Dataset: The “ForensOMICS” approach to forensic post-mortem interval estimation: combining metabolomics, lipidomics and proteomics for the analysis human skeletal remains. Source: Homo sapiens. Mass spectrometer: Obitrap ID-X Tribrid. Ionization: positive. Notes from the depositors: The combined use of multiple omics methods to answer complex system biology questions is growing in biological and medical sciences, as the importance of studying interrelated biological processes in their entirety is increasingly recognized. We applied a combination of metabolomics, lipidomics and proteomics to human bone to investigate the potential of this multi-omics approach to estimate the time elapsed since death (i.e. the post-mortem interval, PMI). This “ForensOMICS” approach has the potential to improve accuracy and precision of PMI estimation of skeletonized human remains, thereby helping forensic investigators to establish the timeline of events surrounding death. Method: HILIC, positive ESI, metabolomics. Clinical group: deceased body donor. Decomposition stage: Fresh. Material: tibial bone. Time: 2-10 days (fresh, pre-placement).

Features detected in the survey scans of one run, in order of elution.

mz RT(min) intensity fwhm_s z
287.097 3.12 9.6e4 5 -
336.152 3.12 9.2e4 10 -
284.160 3.12 7.8e4 8 -
306.105 3.12 7.8e4 3 -
273.084 3.12 7.6e4 3 -
800.558 3.12 6.6e4 17 -
771.348 3.12 6.2e4 2 -
331.001 3.12 6.1e4 7 -
372.075 3.12 5.7e4 6 -
359.228 3.12 5.4e4 6 -
124.075 3.12 4.3e4 7 -
254.149 3.12 4.0e4 4 -
171.076 3.13 2.6e5 4 -
401.202 3.13 1.1e5 6 -
430.264 3.13 8.0e4 10 -
273.155 3.13 5.6e4 3 -
224.100 3.14 2.8e5 4 -
284.123 3.14 1.8e5 6 -
192.138 3.14 1.3e5 7 -
110.060 3.14 9.7e4 6 -
452.277 3.14 8.1e4 7 -
149.070 3.14 5.1e4 15 -
185.092 3.15 1.6e5 4 -
184.107 3.15 1.4e5 4 -
269.124 3.15 1.4e5 4 -
419.315 3.15 1.4e5 6 1
158.081 3.15 1.3e5 6 -
142.049 3.15 1.2e5 3 -
201.975 3.15 8.4e4 6 -
100.075 3.15 7.8e4 6 -
168.065 3.15 7.8e4 4 -
125.107 3.15 6.4e4 6 -
291.106 3.15 5.9e4 4 -
202.118 3.15 5.7e4 3 -
144.065 3.15 5.4e4 3 -
231.097 3.15 5.0e4 6 -
252.097 3.15 4.6e4 5 -
247.176 3.15 4.5e4 3 -
393.311 3.15 4.4e4 2 -
279.158 3.15 4.3e4 30 -
315.165 3.15 4.3e4 5 -
265.129 3.16 1.2e5 4 -
299.170 3.16 1.2e5 5 -
287.111 3.16 9.2e4 4 -
383.228 3.16 5.6e4 5 -
347.192 3.16 5.5e4 3 -
297.242 3.16 5.1e4 55 -
209.091 3.16 4.5e4 6 -
197.032 3.16 3.9e4 3 -
287.170 3.17 5.2e4 15 -
202.107 3.17 4.2e4 4 -
314.170 3.18 1.7e5 10 1
302.134 3.18 1.5e5 5 -
130.133 3.18 1.4e5 5 -
474.290 3.18 1.1e5 6 -
269.159 3.18 7.5e4 11 -
240.134 3.18 7.1e4 9 -
496.303 3.18 6.7e4 7 -
211.143 3.18 5.7e4 6 -
464.372 3.18 5.3e4 6 -
553.019 3.18 5.1e4 7 -
239.138 3.18 5.0e4 6 -
685.564 3.18 4.7e4 29 -
213.170 3.18 4.2e4 3 -
143.081 3.18 4.2e4 4 -
292.211 3.18 3.9e4 4 -
128.070 3.19 1.4e5 5 -
324.116 3.19 7.6e4 6 -
341.180 3.22 2.9e5 5 -
173.459 3.22 2.0e5 2 -
624.454 3.22 1.5e5 20 -
920.685 3.22 1.4e5 9 -
288.154 3.22 1.3e5 5 -
518.316 3.22 1.0e5 6 2
788.607 3.22 1.0e5 13 -
552.482 3.22 9.8e4 20 -
700.555 3.22 9.2e4 13 -
127.050 3.22 9.0e4 6 -
310.137 3.22 8.4e4 8 -
496.420 3.22 8.0e4 14 -
260.185 3.22 8.0e4 5 -
540.329 3.22 7.9e4 5 -
245.185 3.22 7.8e4 5 -
583.074 3.22 7.6e4 7 -
438.234 3.22 7.6e4 7 -
924.136 3.22 7.4e4 5 -
241.129 3.22 6.8e4 10 -
328.149 3.22 6.2e4 4 -
965.715 3.22 6.0e4 13 -
584.472 3.22 6.0e4 9 -
844.586 3.22 5.8e4 3 -
539.716 3.22 5.8e4 5 -
436.399 3.22 5.5e4 23 -
492.376 3.22 5.3e4 7 -
297.180 3.22 5.2e4 3 -
760.461 3.22 5.1e4 16 -
373.139 3.22 5.0e4 4 -
804.487 3.22 5.0e4 22 -
271.128 3.22 4.9e4 3 -
255.206 3.22 4.8e4 3 -
252.131 3.22 4.8e4 3 -
525.041 3.22 4.6e4 5 -
864.036 3.22 4.6e4 7 -
910.122 3.22 4.5e4 9 -
501.381 3.22 4.5e4 50 -
350.326 3.22 4.1e4 29 -
597.512 3.22 4.1e4 3 -
627.100 3.22 4.0e4 28 -
857.596 3.23 1.6e5 12 -
410.170 3.23 1.6e5 4 1
385.207 3.23 1.5e5 9 -
407.189 3.23 1.2e5 5 -
386.238 3.23 1.1e5 5 -
327.165 3.23 5.1e4 26 -
398.239 3.23 4.2e4 6 -
295.175 3.23 4.1e4 4 -
363.162 3.24 2.4e5 4 -
128.143 3.24 7.6e4 5 -
352.231 3.24 7.5e4 5 -
584.355 3.24 5.4e4 7 -
350.132 3.24 4.6e4 5 -
380.190 3.24 4.6e4 5 -
270.217 3.24 4.3e4 3 -
219.174 3.24 4.1e4 7 -
946.150 3.24 4.0e4 7 -
253.154 3.24 4.0e4 6 -
222.084 3.25 5.1e4 3 -
286.186 3.26 8.4e4 5 -
350.168 3.26 6.8e4 4 -
154.049 3.26 5.2e4 4 -
902.626 3.26 4.0e4 17 -
229.154 3.27 2.8e5 5 -
211.107 3.27 2.8e5 6 1
140.070 3.27 1.6e5 6 -
129.065 3.27 1.6e5 4 -
153.065 3.27 1.2e5 5 -
564.265 3.27 9.4e4 5 -
562.341 3.27 5.6e4 7 -
358.148 3.27 4.7e4 4 -
414.174 3.27 4.5e4 3 -
187.107 3.27 4.2e4 4 -
336.166 3.27 4.2e4 4 -
115.123 3.28 2.7e5 5 -
449.211 3.28 2.4e5 3 1
475.218 3.28 1.4e5 5 -
252.074 3.28 1.3e5 5 -
727.023 3.28 1.3e5 2 -
756.532 3.28 1.3e5 22 -
342.212 3.28 1.2e5 7 -
112.075 3.28 9.1e4 5 -
316.149 3.28 8.8e4 5 -
179.130 3.28 7.8e4 4 -
463.227 3.28 7.2e4 3 -
651.454 3.28 6.6e4 14 -
272.171 3.28 6.6e4 3 -
606.368 3.28 5.6e4 6 -
735.021 3.28 5.3e4 9 -
921.689 3.28 4.9e4 13 -
597.045 3.28 4.7e4 8 -
127.123 3.28 4.3e4 5 -
637.113 3.28 4.3e4 29 -
357.213 3.28 4.2e4 3 -
196.107 3.29 1.0e5 5 -
548.392 3.30 2.1e5 29 -
259.176 3.30 1.9e5 5 -
338.131 3.30 1.2e5 5 -
436.179 3.30 6.4e4 3 -
866.096 3.30 5.0e4 6 -
665.795 3.30 4.5e4 11 -
280.127 3.30 4.4e4 5 -
224.100 3.31 1.9e5 5 -
721.505 3.31 1.0e5 14 -
308.157 3.31 9.4e4 5 -
157.097 3.31 9.4e4 5 -
245.149 3.31 6.1e4 8 -
131.081 3.31 5.3e4 5 -
164.118 3.31 4.6e4 3 -
498.255 3.31 4.6e4 5 -
306.144 3.31 4.2e4 6 -
744.581 3.32 9.1e4 13 -
226.118 3.32 7.4e4 5 -
412.218 3.32 5.3e4 7 -
304.211 3.32 5.3e4 4 -
198.123 3.32 5.2e4 7 -
628.382 3.32 5.2e4 11 -
264.095 3.32 4.5e4 3 -
248.100 3.33 1.0e5 5 -
321.153 3.33 1.0e5 5 -
253.127 3.34 2.7e5 6 1
298.185 3.34 1.9e5 5 -
240.232 3.34 1.5e5 5 1
282.144 3.34 7.9e4 5 -
365.277 3.34 6.4e4 4 -
357.224 3.34 5.1e4 4 -
180.139 3.34 4.9e4 7 -
122.096 3.34 4.4e4 7 -
887.607 3.34 4.4e4 12 -
627.435 3.34 4.3e4 6 -
270.154 3.34 4.1e4 5 -
638.401 3.34 4.1e4 5 -
